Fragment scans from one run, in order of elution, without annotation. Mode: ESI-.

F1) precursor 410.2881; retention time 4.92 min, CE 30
mass <- c(96.9600, 152.9957, 330.2377, 410.2881)
height <- c(38, 5, 8, 999)

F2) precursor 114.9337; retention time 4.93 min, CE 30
mass <- c(97.9312, 99.9255, 114.9338)
height <- c(16, 38, 999)

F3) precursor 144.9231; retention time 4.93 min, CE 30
mass <- c(100.9334)
height <- c(999)

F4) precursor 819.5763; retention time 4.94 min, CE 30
mass <- c(407.2792, 408.2826, 409.2854, 410.2882, 411.2911)
height <- c(367, 895, 999, 616, 134)

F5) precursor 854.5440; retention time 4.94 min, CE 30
mass <- c(113.8858, 292.2652, 300.0504, 407.2798, 408.2830, 409.2848, 444.2576, 445.1713, 445.2548, 446.1652, 446.3011, 447.1269, 447.3114, 854.5391)
height <- c(46, 57, 47, 999, 734, 112, 99, 101, 430, 112, 375, 54, 119, 275)

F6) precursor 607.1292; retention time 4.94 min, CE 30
mass <- c(200.8584, 201.8587)
height <- c(999, 47)

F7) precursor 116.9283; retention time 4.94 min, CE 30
mass <- c(99.9257, 116.9283)
height <- c(16, 999)

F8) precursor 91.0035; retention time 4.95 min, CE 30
mass <- c(44.9981)
height <- c(999)

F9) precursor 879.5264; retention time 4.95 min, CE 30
mass <- c(471.2408, 472.2443)
height <- c(999, 52)

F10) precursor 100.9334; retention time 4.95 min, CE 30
mass <- c(73.0292, 100.9333)
height <- c(8, 999)

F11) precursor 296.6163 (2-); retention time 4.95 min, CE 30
mass <- c(96.9600, 134.8944, 296.6162, 496.2704, 497.2776)
height <- c(36, 9, 999, 30, 11)

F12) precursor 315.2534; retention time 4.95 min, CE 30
mass <- c(116.9284, 315.2532)
height <- c(7, 999)

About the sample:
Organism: Mus musculus
Instrument: Thermo Orbitrap Exploris 120
Study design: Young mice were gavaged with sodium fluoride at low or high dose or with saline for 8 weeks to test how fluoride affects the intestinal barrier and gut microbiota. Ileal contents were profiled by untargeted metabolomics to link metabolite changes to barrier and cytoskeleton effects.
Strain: C57BL/6J
Extract: 80% methanol-water
Treatment: sodium fluoride (gavage)
Dose: 24 mg/kg
Material: ileal contents
Time: 8 weeks
Project: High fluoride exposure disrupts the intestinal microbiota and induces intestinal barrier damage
